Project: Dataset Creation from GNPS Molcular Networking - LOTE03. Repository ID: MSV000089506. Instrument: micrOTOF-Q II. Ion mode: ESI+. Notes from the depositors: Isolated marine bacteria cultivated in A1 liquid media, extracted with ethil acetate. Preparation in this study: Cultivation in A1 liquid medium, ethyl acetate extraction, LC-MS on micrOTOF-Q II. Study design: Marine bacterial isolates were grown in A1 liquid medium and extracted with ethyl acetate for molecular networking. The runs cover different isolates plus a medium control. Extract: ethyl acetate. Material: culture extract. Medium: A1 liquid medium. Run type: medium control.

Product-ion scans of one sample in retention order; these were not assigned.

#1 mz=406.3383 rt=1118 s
STRONG [above 30% of base peak] at m/z 309.2599, 355.2652, 370.3125, 373.2763.
MEDIUM [5-30%] at m/z 105.0714, 337.2510, 356.2665, 371.3135, 374.2832, 391.2823.
WEAK [below 5%] at m/z 91.0462, 107.0838, 109.0968, 110.0575, 119.0865, 121.1083, 131.0861, 147.1078, 291.1161, 310.2651, 319.2462, 327.2563, 335.2506, 338.2471, 339.2838, 353.2515, 377.2109, 387.2464, 388.3258, 389.2612, 390.2580.

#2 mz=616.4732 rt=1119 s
STRONG [above 30% of base peak] at m/z 291.2272, 599.4482, 614.3182, 616.4744.
MEDIUM [5-30%] at m/z 117.0838, 118.0852, 121.0593, 267.0053, 273.1340, 278.2003, 283.2627, 307.2011, 319.2028, 333.2104, 336.2411, 349.2717, 350.2527, 351.1996, 353.2223, 355.2738, 357.1898, 373.2959, 380.3397, 389.1185, 413.2643, 419.3088, 425.2020, 425.3219, 434.2250, 484.3930, 516.3089, 541.3996, 551.3519, 585.3489, 598.3269, 600.4459.

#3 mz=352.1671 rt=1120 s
STRONG [above 30% of base peak] at m/z 310.1582, 352.1682.
MEDIUM [5-30%] at m/z 105.0704, 137.0586, 311.1652.
WEAK [below 5%] at m/z 91.0522, 92.0548, 94.0394, 95.0763, 103.0524, 106.0725, 107.0817, 109.0206, 117.0617, 119.0820, 122.0395, 125.0586, 133.0601, 138.0641, 165.1044, 286.1834, 298.2359, 299.1960, 301.2153, 302.2346, 305.1501, 309.1309, 312.1490, 315.1937, 317.1960, 322.2538, 335.2365, 336.2006, 337.2513, 345.2134, 350.2842.

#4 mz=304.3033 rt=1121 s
STRONG [above 30% of base peak] at m/z 304.3026.
MEDIUM [5-30%] at m/z 91.0513.
WEAK [below 5%] at m/z 92.0548.

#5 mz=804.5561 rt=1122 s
STRONG [above 30% of base peak] at m/z 413.2725, 414.2731.
MEDIUM [5-30%] at m/z 415.2754, 454.2887, 455.3018, 804.5570.
WEAK [below 5%] at m/z 371.3311, 416.2719, 456.2976.

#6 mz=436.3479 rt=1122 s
STRONG [above 30% of base peak] at m/z 335.2451, 353.2490, 367.2624, 371.2570, 385.2730, 403.2723, 434.2949.
MEDIUM [5-30%] at m/z 103.0553, 105.0665, 109.0374, 119.0917, 242.1363, 275.2088, 277.2122, 285.1836, 309.2531, 311.2124, 317.2256, 327.2265, 336.2318, 354.2461, 355.2689, 359.1992, 368.2474, 372.2700, 373.2576, 383.2806, 386.2723, 390.2187, 391.2766, 393.2124, 399.2331, 404.2852, 417.2522, 418.2701, 421.2931.

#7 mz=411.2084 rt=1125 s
STRONG [above 30% of base peak] at m/z 266.1307.
MEDIUM [5-30%] at m/z 267.1299, 294.1248, 309.2616, 310.2625, 338.2583, 355.2610, 356.2706, 357.2706, 374.2773, 375.2844, 392.2844.
WEAK [below 5%] at m/z 105.0677, 106.0708, 107.0833, 109.1038, 295.1357, 311.2816, 319.1901, 339.2731, 373.2868, 379.1927, 409.2663.

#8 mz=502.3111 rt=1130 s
STRONG [above 30% of base peak] at m/z 370.2622, 502.3063.
MEDIUM [5-30%] at m/z 97.1009, 110.0670, 136.0610, 268.1033, 343.2213, 345.1288, 352.2530, 355.2523, 357.2643, 367.1790, 371.2631, 448.1754, 465.2891, 467.3113, 468.3252, 484.2915, 485.3320, 486.3279, 500.3069.
WEAK [below 5%] at m/z 109.1055, 118.0625, 193.1884, 263.1779, 271.1486, 285.1271, 287.1241, 326.1998, 372.2631, 384.1695, 399.2846, 403.1982, 405.2398, 412.2680, 444.2754.

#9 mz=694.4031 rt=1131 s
STRONG [above 30% of base peak] at m/z 335.2539, 353.2722, 354.2690, 692.4303.
MEDIUM [5-30%] at m/z 261.2184, 288.2216, 302.3282, 305.1586, 305.2413, 317.7513, 319.1759, 336.2473, 337.2300, 347.2425, 348.2271, 351.1969, 362.2323, 363.2414, 365.2372, 369.1942, 370.1970, 371.2445, 378.1919, 379.2588, 380.1606, 380.2488, 382.2740, 384.2169, 385.2711, 533.1903, 545.2660, 560.2844, 636.4061, 674.3728, 691.4799, 694.3937.

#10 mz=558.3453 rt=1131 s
STRONG [above 30% of base peak] at m/z 371.2390, 502.3032, 512.2906, 513.2740, 528.3118, 529.2984, 542.3363, 543.3207, 544.3281, 545.3376, 556.3491.
MEDIUM [5-30%] at m/z 109.1009, 273.1241, 287.2292, 295.2432, 306.1547, 307.2137, 319.1874, 321.1456, 330.2055, 331.1469, 335.2049, 340.1704, 345.2138, 359.1944, 372.2266, 393.2510, 429.2455, 435.2286, 498.2684, 503.3055, 511.2092, 538.3029, 539.3103, 540.3109, 541.2266.

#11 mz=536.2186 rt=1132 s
STRONG [above 30% of base peak] at m/z 339.1849, 340.1924, 355.2223, 369.2351, 536.2248.
MEDIUM [5-30%] at m/z 105.0695, 291.1960, 338.1643, 341.1859, 353.2040, 354.2182, 356.2166, 356.3213, 370.2360, 371.1614, 373.2628, 379.1256, 387.1722, 392.1549, 399.1955, 489.3271, 504.2910, 515.3007, 520.2041, 520.3073, 533.3211, 534.3184.
WEAK [below 5%] at m/z 270.2534, 319.2513, 373.1948, 385.2253, 386.1822, 421.3239, 471.2335, 490.2299, 501.2637.

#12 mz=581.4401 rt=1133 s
STRONG [above 30% of base peak] at m/z 581.4417.
MEDIUM [5-30%] at m/z 301.1038, 499.3755, 579.4240.
WEAK [below 5%] at m/z 101.0225, 157.0943, 185.1516, 269.1373, 271.1170, 279.2308, 299.0948, 319.1658, 331.2302, 335.2220, 336.1686, 337.2336, 350.2168, 371.2019, 383.2101, 385.2430, 387.2241, 392.1640, 401.2499, 404.7107, 421.2160, 437.2609, 503.3262, 505.2835, 521.2477, 539.3858, 560.3819, 563.3024, 565.2785, 566.4255, 578.3822, 579.2766.

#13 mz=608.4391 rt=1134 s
STRONG [above 30% of base peak] at m/z 263.1228, 263.2318, 267.1319, 277.2121, 291.2300, 295.0970, 321.1753, 323.1585, 327.2213, 335.2201, 349.2052, 351.1941, 357.2084, 361.2289, 371.1968, 382.2828, 396.1320, 397.2450, 403.2299, 407.2967, 411.2872, 413.1851, 463.4155, 505.3140, 513.2589, 527.3408, 543.3380, 547.3201, 555.3425, 560.3027, 573.3433, 575.3326, 590.2477, 605.3302, 606.3438.
MEDIUM [5-30%] at m/z 474.2303.

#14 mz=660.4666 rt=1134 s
STRONG [above 30% of base peak] at m/z 289.2479, 333.2077, 335.2230, 349.2171, 350.2170, 351.2103, 393.2942.
MEDIUM [5-30%] at m/z 109.0962, 277.1935, 291.2203, 300.1677, 303.1552, 325.2586, 334.1890, 338.0886, 345.1977, 346.1844, 347.1868, 352.2440, 355.2550, 356.2895, 367.2223, 382.1777, 391.2823, 393.4060, 457.3051, 497.3734, 529.3239, 599.4312, 601.3575, 617.3698, 627.2209, 627.3620, 643.4766, 644.3878, 658.4194.

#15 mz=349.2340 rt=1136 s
STRONG [above 30% of base peak] at m/z 106.0667, 118.0653, 132.0833, 174.1358.
MEDIUM [5-30%] at m/z 91.0535, 117.0566, 119.0699, 130.0692, 131.0767, 133.0863, 144.0869, 145.0947, 146.0973, 158.1033, 159.1079, 175.1351, 293.2036.
WEAK [below 5%] at m/z 105.0726, 107.0726, 120.0867, 129.0739, 134.1009, 294.1992, 305.2255, 331.1974, 333.2257.

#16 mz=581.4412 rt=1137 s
STRONG [above 30% of base peak] at m/z 581.4408.
MEDIUM [5-30%] at m/z 499.3552, 579.3201.
WEAK [below 5%] at m/z 101.0120, 102.0252, 116.0569, 293.2080, 295.2270, 307.1279, 309.1758, 331.2078, 333.2190, 335.2249, 352.0459, 366.3004, 371.2169, 382.3305, 389.2691, 396.3349, 397.3261, 401.1759, 405.2091, 413.2552, 414.2439, 420.2788, 430.2845, 472.2578, 500.3641, 522.3511, 530.3600, 547.3035, 561.3005, 563.3047, 566.2923, 578.3963, 578.5482.

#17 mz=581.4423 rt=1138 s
STRONG [above 30% of base peak] at m/z 581.4404.
MEDIUM [5-30%] at m/z 101.0199, 499.3579.
WEAK [below 5%] at m/z 93.0636, 95.0834, 99.0876, 109.1004, 116.0523, 125.1076, 157.0780, 285.1255, 297.1419, 311.2528, 313.2275, 331.2095, 340.3157, 341.3008, 349.2053, 353.2504, 366.2936, 367.2597, 369.2555, 371.2421, 373.1298, 380.3305, 381.3321, 396.3419, 397.3452, 485.1465, 500.3607, 501.3516, 564.3054, 572.6105, 578.3083, 578.7875, 579.3438.

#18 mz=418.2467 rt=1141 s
STRONG [above 30% of base peak] at m/z 329.1686, 401.2199, 402.2345, 416.2984.
MEDIUM [5-30%] at m/z 101.0558, 111.0395, 116.0547, 121.1012, 129.0552, 266.1804, 267.1841, 271.1529, 273.1293, 280.1671, 283.1766, 295.3242, 310.0966, 312.1490, 313.1551, 319.1919, 330.1698, 337.1782, 341.1510, 348.1816, 353.2058, 357.2179, 363.2151, 372.2586, 374.2612, 381.2878, 382.1833, 383.2360, 385.2461, 387.2052, 389.2044, 400.2713.

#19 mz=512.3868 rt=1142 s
STRONG [above 30% of base peak] at m/z 101.0664, 105.0654, 115.0785, 119.0326, 146.0610, 281.1966, 290.1895, 299.1524, 300.0690, 321.2105, 331.2320, 332.0612, 333.2757, 338.2553, 346.2694, 349.2332, 350.1485, 360.0258, 361.2319, 371.2373, 390.2999, 393.1836, 400.2630, 431.3686, 440.3239, 441.3079, 455.2183, 456.3566, 469.2383, 479.2549, 482.2635, 493.3000, 495.2817, 496.2931, 504.2711, 510.3291.

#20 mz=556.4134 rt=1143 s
STRONG [above 30% of base peak] at m/z 281.0902, 347.2624, 415.2540, 539.3613, 553.3268, 554.3377, 556.4113.
MEDIUM [5-30%] at m/z 91.0463, 97.0249, 163.0607, 267.0846, 272.2207, 285.2197, 307.1674, 313.1396, 315.1965, 321.2105, 325.2088, 329.2048, 330.1956, 342.1713, 348.2369, 349.1953, 351.2243, 352.2382, 414.3232, 425.0074, 463.2566, 502.2668, 505.2803, 522.2746, 536.2822, 537.3219, 540.3612, 542.3774, 554.4816.

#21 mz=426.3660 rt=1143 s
STRONG [above 30% of base peak] at m/z 337.2866, 355.3004, 373.3122.
MEDIUM [5-30%] at m/z 105.0684, 107.0858, 287.1756, 338.2923, 343.2462, 353.2768, 356.2959, 367.0668, 371.2989, 372.2915, 374.3091, 424.3178.
WEAK [below 5%] at m/z 119.0898, 144.0821, 278.1601, 280.1323, 280.2238, 281.2247, 295.2114, 307.2687, 311.1938, 315.1155, 354.2849, 355.1629, 364.2195, 379.2336, 390.2054, 391.3081, 393.2755, 396.1812, 408.1011, 408.2654, 411.0923.

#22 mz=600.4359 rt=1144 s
STRONG [above 30% of base peak] at m/z 381.3251, 598.3265, 600.4283.
MEDIUM [5-30%] at m/z 105.0647, 110.0557, 277.0511, 277.2168, 283.1323, 288.1051, 289.1277, 291.2598, 294.2257, 301.1344, 309.1229, 311.2173, 312.1242, 331.2346, 333.1982, 346.1936, 351.2138, 355.2463, 360.2000, 361.1646, 364.1335, 371.2221, 378.2609, 382.3439, 383.2209, 389.2789, 440.1956, 445.3107, 453.1899, 459.2946, 524.4478, 556.3079, 569.1507.

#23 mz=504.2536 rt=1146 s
STRONG [above 30% of base peak] at m/z 504.2590.
WEAK [below 5%] at m/z 105.0735, 107.0884, 109.0701, 110.0610, 119.0900, 131.0863, 158.1011, 286.1333, 299.1974, 305.1151, 306.1246, 315.1021, 316.1126, 321.2295, 325.2465, 329.1762, 332.1826, 363.1999, 364.1843, 367.2727, 383.3025, 389.1859, 393.2754, 409.3258, 411.3034, 417.2688, 422.1834, 435.2900, 436.2904, 449.3252, 453.2910, 469.3046, 485.2943, 489.3380, 502.3243.

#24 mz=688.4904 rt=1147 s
STRONG [above 30% of base peak] at m/z 333.2164, 688.4901.
MEDIUM [5-30%] at m/z 109.0609, 281.2139, 299.2329, 305.1706, 331.2101, 334.2168, 335.2333, 342.2146, 347.2305, 349.1777, 351.1885, 357.2110, 361.2226, 362.2494, 363.1686, 365.2487, 367.2464, 377.2207, 378.0877, 378.2401, 379.2323, 381.2498, 399.2423, 492.2912, 518.3545, 519.3629, 555.2413, 561.3365, 575.3589, 633.3862, 635.3622, 671.4534, 685.3776, 686.4290.

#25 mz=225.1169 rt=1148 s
STRONG [above 30% of base peak] at m/z 115.0547.
MEDIUM [5-30%] at m/z 89.0313, 107.0568, 114.0545, 116.0556, 121.0662, 129.0679, 140.0753, 178.0666, 179.0689, 181.0865.
WEAK [below 5%] at m/z 100.1131, 105.0450, 106.0426, 110.0854, 113.0330, 115.8932, 117.0530, 119.0548, 131.0515, 142.0594, 155.0819, 164.9735, 168.1041, 170.0827, 171.0684, 180.1204, 205.0871, 206.1361, 207.1263.

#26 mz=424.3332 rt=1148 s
STRONG [above 30% of base peak] at m/z 335.2874, 349.1636, 353.2847, 367.1660, 371.2972.
MEDIUM [5-30%] at m/z 91.0494, 99.0796, 105.0755, 110.0624, 262.1210, 263.1090, 274.1100, 275.1161, 277.1573, 289.1252, 291.1140, 306.1040, 311.1828, 313.2449, 321.1535, 343.2446, 349.3128, 350.1551, 354.3016, 355.2777, 366.2556, 368.1645, 372.2638, 373.2783, 380.3195, 391.2386, 398.3256, 406.2517, 407.3182, 408.3065, 422.2978.

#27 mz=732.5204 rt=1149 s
STRONG [above 30% of base peak] at m/z 293.2113, 732.5178.
MEDIUM [5-30%] at m/z 294.2144, 295.2299, 321.2047, 325.1641, 328.2495, 333.2064, 335.2717, 338.2598, 349.1822, 353.2886, 357.2301, 365.1821, 366.1668, 371.3053, 372.3001, 385.2483, 386.2453, 388.1871, 389.2927, 390.2945, 392.2434, 394.1566, 411.2478, 417.2184, 420.2798, 421.2307, 422.2385, 424.3245, 425.2574, 425.3333, 712.4632, 715.4677, 729.4092, 730.4342.

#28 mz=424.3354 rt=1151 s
STRONG [above 30% of base peak] at m/z 353.2846, 371.2998.
MEDIUM [5-30%] at m/z 105.0699, 115.0718, 117.0885, 289.1304, 302.1208, 335.2808, 336.2737, 337.1594, 343.2455, 349.1538, 354.2832, 355.2815, 367.1676, 368.1777, 372.2941, 407.3109, 422.2941.
WEAK [below 5%] at m/z 107.0848, 118.0725, 133.0973, 157.1286, 274.1197, 291.1382, 296.2329, 311.1869, 322.1620, 329.2446, 337.2861, 350.1604, 373.2780, 404.2956, 405.2226, 408.3117, 409.3224.

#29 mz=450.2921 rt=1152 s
STRONG [above 30% of base peak] at m/z 406.2330, 450.2982.
MEDIUM [5-30%] at m/z 377.1921, 378.2061, 407.2357, 448.3045.
WEAK [below 5%] at m/z 103.0536, 105.0683, 107.0861, 110.0562, 133.0800, 134.0780, 272.1071, 273.1433, 285.1466, 297.1308, 301.1698, 319.1427, 329.1877, 330.1822, 361.1826, 361.2982, 362.1644, 366.2249, 367.1927, 379.2061, 381.2716, 387.2497, 390.1768, 392.2248, 393.2271, 397.2798, 399.3132, 408.2416, 413.2634, 421.2585.

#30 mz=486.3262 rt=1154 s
STRONG [above 30% of base peak] at m/z 96.0421, 468.3185, 486.3278.
MEDIUM [5-30%] at m/z 97.0465, 432.2930, 433.2971, 450.3073, 469.3197.
WEAK [below 5%] at m/z 355.2628, 451.3042, 484.3104.

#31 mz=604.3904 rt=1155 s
STRONG [above 30% of base peak] at m/z 117.0891, 279.1349, 297.1088, 337.2311, 355.1999, 367.2742, 368.2725, 553.3475, 587.3646, 588.3398.
MEDIUM [5-30%] at m/z 105.0784, 118.0898, 119.0826, 280.1590, 289.1357, 298.0928, 309.2178, 312.1514, 329.1784, 339.2010, 349.2032, 356.2441, 359.2698, 369.3078, 395.2283, 413.2397, 437.2673, 453.2513, 474.2608, 571.3699, 585.3832, 586.3536, 587.7749, 589.3234, 601.3698, 602.4394.

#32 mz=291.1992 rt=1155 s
STRONG [above 30% of base peak] at m/z 91.0589, 102.1377, 109.0973, 115.0490, 272.1906, 273.1844, 275.2155.
MEDIUM [5-30%] at m/z 111.0779, 117.0539, 119.0926, 120.1182, 130.9989, 139.0718, 141.0575, 257.1783, 274.2228, 275.2990, 275.9261, 276.2181, 277.1689, 279.1670, 287.8168, 289.1898.

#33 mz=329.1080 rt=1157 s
STRONG [above 30% of base peak] at m/z 293.2140, 329.1107.
MEDIUM [5-30%] at m/z 91.0537, 93.0656, 96.1016, 99.0956, 105.0710, 107.0483, 109.1005, 110.0185, 115.0559, 118.0413, 123.1198, 154.0895, 257.1924, 259.1957, 273.2761, 275.2100, 276.2113, 277.2240, 283.0812, 287.0877, 291.2133, 292.1839, 294.2097, 295.2336, 296.0583, 296.2415, 311.1950, 312.2213, 315.1814, 327.1490, 327.3255.
WEAK [below 5%] at m/z 109.0347, 111.0877, 269.1465.

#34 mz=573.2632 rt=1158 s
STRONG [above 30% of base peak] at m/z 573.2699.
MEDIUM [5-30%] at m/z 147.1063, 262.0931, 291.2495, 303.2548, 315.1042, 319.1952, 321.1919, 327.0718, 329.2247, 333.2040, 343.1952, 359.1837, 371.2567, 374.2835, 379.1975, 380.2928, 383.2127, 384.2354, 399.1096, 401.1916, 404.2144, 433.1751, 469.2244, 515.2922, 516.2955, 542.3140, 543.3681, 553.3575, 554.2884, 556.3552, 557.3215, 558.3607, 559.3199, 570.2909, 571.3107.

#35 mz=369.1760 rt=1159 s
STRONG [above 30% of base peak] at m/z 109.1099, 282.2872, 333.2019, 350.2421, 367.1914, 367.3033, 369.1707.
MEDIUM [5-30%] at m/z 96.0375, 105.0738, 107.1112, 120.0564, 132.1408, 185.1241, 268.2757, 271.1674, 276.1617, 278.1632, 291.1991, 293.0697, 301.2075, 302.2012, 303.1610, 305.2427, 307.2131, 315.1870, 317.2431, 322.2525, 329.2084, 334.2117, 336.1817, 345.2138, 349.1768, 349.2563, 352.0265, 353.0796, 366.3035.

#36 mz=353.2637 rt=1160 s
STRONG [above 30% of base peak] at m/z 96.0412, 113.0561, 261.2086, 291.2002, 299.1745, 310.2498, 319.2346, 331.2028, 338.1590, 351.2265.
MEDIUM [5-30%] at m/z 91.0452, 97.9750, 106.0643, 107.1094, 119.0758, 121.1076, 222.8106, 268.0942, 268.1863, 281.2364, 285.1613, 295.1989, 301.2620, 304.2111, 308.1537, 309.1046, 322.1758, 325.3083, 335.2549, 336.1793, 336.2696, 345.2149, 345.3677, 347.0722, 347.1955, 351.0107.

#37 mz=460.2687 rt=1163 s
STRONG [above 30% of base peak] at m/z 107.0872, 119.0860, 281.1383, 415.2177.
MEDIUM [5-30%] at m/z 91.0495, 105.0769, 108.0928, 120.0934, 134.0999, 275.2054, 280.1983, 302.0818, 305.1288, 335.2122, 352.3257, 353.3579, 363.2764, 379.1087, 389.0863, 399.3421, 400.2271, 402.1716, 409.2834, 416.2297, 417.1144, 417.2428, 420.0917, 425.3202, 426.2223, 426.3295, 432.2715, 441.3072, 442.1159, 444.3318, 458.1807, 458.3307.

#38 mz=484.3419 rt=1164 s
STRONG [above 30% of base peak] at m/z 96.0402, 110.0594, 117.0741, 287.1358, 293.2131, 295.1369, 303.2157, 315.1819, 319.2023, 357.2753, 374.2894, 392.2887, 393.2809, 394.2724, 415.0353, 431.3078, 441.3090, 454.2971, 468.3257, 482.3005.
MEDIUM [5-30%] at m/z 105.0770, 130.0686, 158.0449, 286.2385, 294.2305, 307.1527, 317.1222, 331.2200, 355.2286, 370.2270, 375.2788, 377.1934, 403.2073, 409.2523, 416.0497, 449.2653.

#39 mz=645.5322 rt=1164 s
STRONG [above 30% of base peak] at m/z 130.1676, 255.2398, 300.0319, 331.1922, 333.1928, 335.2236, 337.2372, 437.1970, 438.1787, 643.3787.
MEDIUM [5-30%] at m/z 265.2193, 271.1081, 295.2258, 303.2376, 320.1711, 329.2096, 332.2136, 336.2339, 348.1819, 349.2192, 373.1891, 399.3747, 402.0071, 421.2714, 431.2641, 456.2189, 505.3369, 547.2922, 581.0944, 583.2969, 610.3434, 611.3083, 612.3283, 629.4201, 630.3350, 642.3638.

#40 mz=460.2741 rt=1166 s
STRONG [above 30% of base peak] at m/z 107.0890, 119.0864, 415.2160.
MEDIUM [5-30%] at m/z 91.0521, 105.0693, 120.0917, 135.0799, 281.1397, 413.2708, 416.2183.
WEAK [below 5%] at m/z 103.0500, 108.0848, 117.0746, 282.1407, 458.3506.
